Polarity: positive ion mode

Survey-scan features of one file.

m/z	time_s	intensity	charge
188.109	170	5.1e2	1
534.024	170	3.4e2	1
453.055	170	2.2e2	1
402.145	170	2.2e2	-
239.096	170	1.9e2	-
240.090	170	1.6e2	-
170.101	170	1.5e2	-
367.125	170	1.5e2	-
192.140	174	4.9e2	1
146.064	176	2.7e2	-
113.964	182	1.4e2	-
342.102	185	3.4e2	1
180.052	185	3.1e2	-
324.092	185	2.2e2	-
446.017	185	1.9e2	-
475.980	185	1.8e2	1
162.042	185	1.8e2	-
180.050	185	3.0e2	1
395.015	185	2.5e2	-
158.962	191	1.7e2	-
191.033	193	2.9e2	-
205.098	194	1.6e2	-
270.096	199	1.5e2	-
548.038	200	3.6e2	1
467.073	200	2.8e2	1
907.280	200	3.9e3	1
414.152	200	3.6e3	-
252.097	200	2.5e3	-
415.166	200	1.1e3	-
987.234	200	1.1e3	1
253.112	200	7.4e2	-
416.162	200	7.2e2	-
254.107	200	5.7e2	1
1041.154	200	3.6e2	1
1040.145	200	3.3e2	-
1011.196	200	2.2e2	1
745.220	200	1.7e2	-
925.268	200	1.4e2	1
862.227	201	1.2e3	1
381.138	201	6.6e2	1
184.115	201	4.1e2	-
494.118	201	4.0e2	1
203.129	201	3.0e2	-
185.123	201	2.1e2	-
942.180	201	1.4e2	-
252.496	201	1.3e2	-
207.057	202	7.8e2	1
369.111	202	4.5e2	1
130.065	202	2.4e2	1
502.989	202	1.6e2	1
270.097	203	1.6e2	-
432.149	204	1.7e2	-
354.002	205	2.0e2	1
113.964	208	1.4e2	-
249.086	210	1.4e2	-
279.133	214	2.3e2	-
369.116	221	1.6e2	1
773.214	224	4.0e2	1
741.225	224	2.8e3	1
595.164	224	8.0e2	1
433.110	224	5.2e2	1
194.067	225	1.8e2	-
364.121	225	1.8e2	-
182.064	225	1.5e2	-
440.039	229	3.3e2	-
226.079	229	2.3e2	-
398.183	229	2.3e2	-
236.132	229	1.4e2	-
664.109	230	5.2e2	-
208.072	230	4.9e2	-
635.156	230	4.4e2	1
607.141	230	4.2e2	2
404.154	230	4.1e2	1
665.117	230	3.9e2	1
827.172	230	3.6e2	1
441.046	230	2.7e2	1
795.233	230	2.6e2	1
826.169	230	2.5e2	-
800.204	230	2.4e2	1
224.067	230	2.1e2	-
549.180	230	2.0e2	-
425.085	230	1.9e2	1
175.039	230	1.6e2	-
773.247	230	1.5e2	-
409.111	230	1.5e2	-
369.115	230	1.5e2	-
487.053	230	1.4e2	-
790.280	230	3.6e2	-
387.126	230	3.3e2	-
386.120	230	3.0e2	-
411.087	230	1.9e2	-
919.124	231	2.7e2	-
399.118	232	1.3e3	1
237.067	232	9.7e2	1
160.073	232	6.0e2	-
400.127	232	3.3e2	-
877.197	232	3.1e2	1
558.185	232	1.3e2	-
532.997	233	2.3e2	1
193.125	235	3.9e2	-
209.153	235	1.6e2	-
404.152	238	8.7e2	1
225.074	238	7.2e2	1
440.038	238	3.3e2	-
441.047	238	2.9e2	-
208.071	238	2.3e2	-
665.115	238	2.1e2	-
425.085	238	2.1e2	-
224.069	238	1.9e2	-
411.085	238	1.8e2	-
795.235	238	1.7e2	-
386.118	238	1.6e2	1
635.155	238	1.4e2	-
757.221	239	1.8e3	1
418.170	239	1.6e2	-
207.138	241	2.3e2	1
209.154	241	1.7e2	1
1343.361	250	4.0e2	1
595.166	256	6.4e2	1
162.054	256	1.4e2	-
340.158	257	1.3e2	-
236.183	261	5.8e2	-
158.962	266	2.0e2	-
399.121	268	3.3e2	1
237.069	268	3.1e2	1
160.076	268	2.8e2	-
799.341	268	2.8e2	1
423.049	268	1.8e2	1
370.134	268	1.8e2	-
208.082	268	2.7e2	1
579.170	276	1.0e3	1
433.112	277	6.4e2	1
503.191	280	1.5e2	1
188.110	288	2.2e2	-
207.051	293	1.6e3	-
1075.171	293	9.1e2	1
341.084	293	4.8e2	1
1045.210	293	4.5e2	1
1074.166	293	3.0e2	-
703.143	293	2.2e2	-
512.206	293	1.3e2	-
647.125	294	1.6e3	1
340.076	294	7.6e2	-
735.088	294	6.5e2	-
208.072	294	5.8e2	1
1415.258	294	4.9e2	1
698.192	294	4.5e2	1
323.075	294	3.7e2	1
207.414	294	3.7e2	-
207.480	294	2.8e2	-
175.038	294	2.7e2	-
225.077	294	2.4e2	1
679.152	294	1.8e2	1
517.135	294	1.8e2	1
681.163	294	1.8e2	-
633.110	294	1.5e2	1
1385.300	294	1.5e2	1
392.043	294	1.5e2	-
469.180	295	1.3e2	-
207.055	298	1.4e3	-
735.088	298	8.1e2	1
358.112	298	7.0e2	1
734.081	298	4.0e2	-
705.128	298	3.5e2	1
395.007	298	2.7e2	1
325.055	298	2.5e2	1
436.026	298	2.0e2	-
363.069	298	1.6e2	1
225.078	298	1.6e2	-
339.070	298	1.4e2	-
435.024	299	3.8e2	-
379.043	299	1.6e2	-
365.044	300	1.5e2	-
437.062	312	4.9e2	-
408.109	312	2.0e2	-
204.088	312	1.8e2	-
222.094	312	1.2e3	-
384.149	312	1.1e3	1
847.252	312	4.8e2	1
518.027	313	3.1e2	1
223.102	313	2.0e2	-
224.096	313	1.7e2	1
124.112	313	3.7e2	1
438.068	313	1.6e2	-
465.096	325	2.0e2	1
575.176	325	7.9e2	1
202.125	342	4.0e2	-
369.117	344	3.8e2	1
414.162	353	1.7e2	-
138.127	353	4.7e2	1
532.042	353	3.5e2	1
218.104	353	2.7e2	-
434.073	353	1.6e2	1
524.134	353	1.6e2	-
236.108	354	1.8e3	-
398.163	354	1.6e3	1
875.287	354	9.3e2	1
451.077	354	5.9e2	1
237.117	354	3.8e2	-
238.113	354	2.8e2	1
434.079	354	1.3e2	1
478.122	354	1.8e2	1
955.246	354	1.8e2	1
202.125	355	1.8e2	-
252.109	356	1.6e2	-
158.962	506	2.6e2	-
387.177	535	1.1e3	1
404.206	535	1.9e2	-
105.070	535	1.5e2	1
418.222	537	2.5e2	-
484.383	738	1.4e2	-
149.024	767	1.4e2	-
614.487	847	1.4e2	-
256.264	884	1.6e2	-
270.280	894	1.8e2	-
282.277	898	7.4e2	1
182.965	910	1.3e2	-
482.446	913	1.6e2	-
111.017	914	9.1e2	-
112.016	914	5.3e2	-
100.509	914	2.8e2	-
480.453	914	1.3e2	-
184.987	915	2.5e2	-
496.481	916	1.4e2	-
111.522	919	1.8e2	-
570.464	919	1.5e2	-
494.470	919	1.4e2	-
243.886	919	1.4e2	-
614.495	919	1.3e2	-
141.985	920	1.5e2	-
494.470	921	1.5e2	-
570.465	921	1.4e2	-
139.989	922	3.1e2	-
143.962	922	1.7e2	-
140.997	922	1.4e2	-
440.370	922	1.3e2	-
496.475	924	1.8e2	-
572.469	925	1.3e2	-
614.499	928	1.4e2	-
440.362	929	1.4e2	-
508.485	934	1.8e2	-
614.496	934	1.4e2	-
496.483	934	1.7e2	-
482.440	936	1.9e2	-
536.516	936	1.7e2	-
520.485	937	1.6e2	-
506.468	937	1.3e2	-
548.522	938	1.6e2	-
485.383	939	1.3e2	1
510.498	939	1.7e2	-
526.432	939	1.4e2	-
614.505	941	1.6e2	-
338.341	941	1.5e2	1
482.436	943	1.9e2	-
536.516	944	2.0e2	-
560.513	945	1.5e2	-
524.514	945	1.8e2	-
496.480	945	1.6e2	-
538.531	946	2.0e2	-
522.501	947	1.8e2	-
454.390	947	1.5e2	-
510.497	948	1.8e2	-
546.498	948	1.4e2	-
548.515	949	1.8e2	-
614.488	949	1.5e2	-
395.221	950	1.7e2	-
590.565	950	1.6e2	-
534.499	951	1.7e2	-
550.530	951	2.0e2	-
496.480	951	1.6e2	1
580.575	952	1.4e2	-
408.928	953	1.7e2	1
468.421	953	1.5e2	-
406.932	953	1.3e2	-
576.547	954	1.8e2	1
482.433	955	2.0e2	-
614.490	956	1.4e2	-
588.546	956	1.3e2	-
564.545	956	2.0e2	1
578.561	957	1.8e2	-
570.468	957	1.8e2	-
454.387	957	1.5e2	-
574.528	957	1.5e2	-
576.541	957	1.7e2	-
552.546	958	1.9e2	-
562.532	958	1.7e2	-
606.587	958	1.3e2	1
604.576	960	1.5e2	-
554.561	960	1.5e2	-
658.518	960	1.4e2	-
284.294	962	4.0e2	1
510.491	962	1.6e2	-
524.510	962	1.8e2	-
310.306	963	1.2e3	-
311.314	963	3.7e2	-
531.419	963	2.9e2	-
614.500	963	1.7e2	-
454.381	963	1.6e2	-
600.508	964	1.7e2	-
572.468	964	1.7e2	-
510.497	965	1.4e2	-
540.545	965	1.3e2	-
566.560	966	2.0e2	-
496.469	966	1.5e2	-
580.576	967	1.8e2	-
508.481	967	1.5e2	-
590.560	967	1.7e2	-
570.462	968	2.0e2	-
522.496	968	1.6e2	-
566.558	969	1.7e2	-
586.498	970	1.4e2	-
484.387	972	2.4e2	-
454.386	972	1.6e2	-
614.507	972	1.9e2	-
445.329	973	1.5e2	-
496.475	973	1.3e2	-
482.427	973	1.9e2	-
531.433	973	1.4e2	-
336.324	974	4.1e2	1
600.507	974	1.5e2	-
566.560	975	1.7e2	-
454.381	975	1.5e2	-
410.351	976	1.5e2	-
572.457	976	1.7e2	-
542.442	976	1.3e2	-
498.402	977	1.4e2	-
594.593	977	1.3e2	-
548.512	977	1.4e2	-
628.197	978	1.8e2	1
454.377	978	1.7e2	-
573.475	979	1.3e2	-
697.443	980	1.6e2	-
538.531	980	1.5e2	-
424.365	980	1.4e2	-
424.373	980	1.4e2	-
620.605	980	1.3e2	-
586.490	981	1.4e2	-
606.287	981	2.3e2	-
445.324	981	1.4e2	-
607.294	982	4.1e2	1
468.405	982	1.5e2	-
552.544	983	1.6e2	-
482.418	984	1.7e2	-
580.578	984	1.6e2	-
658.514	984	1.4e2	-
920.698	984	1.4e2	1
614.501	984	2.1e2	-
438.388	984	1.4e2	-
445.329	985	1.5e2	-
498.403	985	1.5e2	-
510.488	985	1.4e2	-
881.621	985	1.3e2	-
538.524	985	1.5e2	-
876.663	986	1.7e2	1
438.394	986	1.5e2	-
837.598	986	1.5e2	-
832.642	988	2.3e2	1
424.369	988	1.4e2	-
524.492	988	1.5e2	-
788.611	989	2.9e2	1
793.572	989	1.6e2	-
564.548	989	1.4e2	-
572.452	990	1.8e2	-
604.572	990	1.4e2	-
586.495	990	1.3e2	-
445.328	990	1.3e2	-
744.588	991	3.9e2	1
749.540	991	1.4e2	1
590.551	991	1.4e2	-
101.070	991	4.1e2	-
700.563	993	4.3e2	1
447.323	993	2.8e2	-
705.526	993	1.6e2	-
454.382	993	1.7e2	-
656.538	994	4.6e2	1
600.503	994	1.4e2	-
661.496	996	1.3e2	-
612.509	997	4.3e2	1
667.200	997	1.5e2	1
600.490	997	1.3e2	-
568.482	998	3.7e2	1
582.507	998	1.3e2	-
529.421	998	2.2e2	-
468.401	998	1.3e2	-
524.465	999	3.2e2	-
526.433	999	1.7e2	-
438.385	1000	1.4e2	-
590.557	1000	1.3e2	-
485.386	1001	2.2e2	1
480.431	1001	1.9e2	-
566.552	1001	1.5e2	-
441.359	1001	1.6e2	1
392.287	1002	5.9e2	-
803.549	1002	3.0e2	1
279.159	1002	2.8e2	1
573.462	1002	1.6e2	-
429.243	1002	1.5e2	-
413.266	1002	5.9e2	1
149.023	1002	4.7e2	1
167.035	1002	1.8e2	-
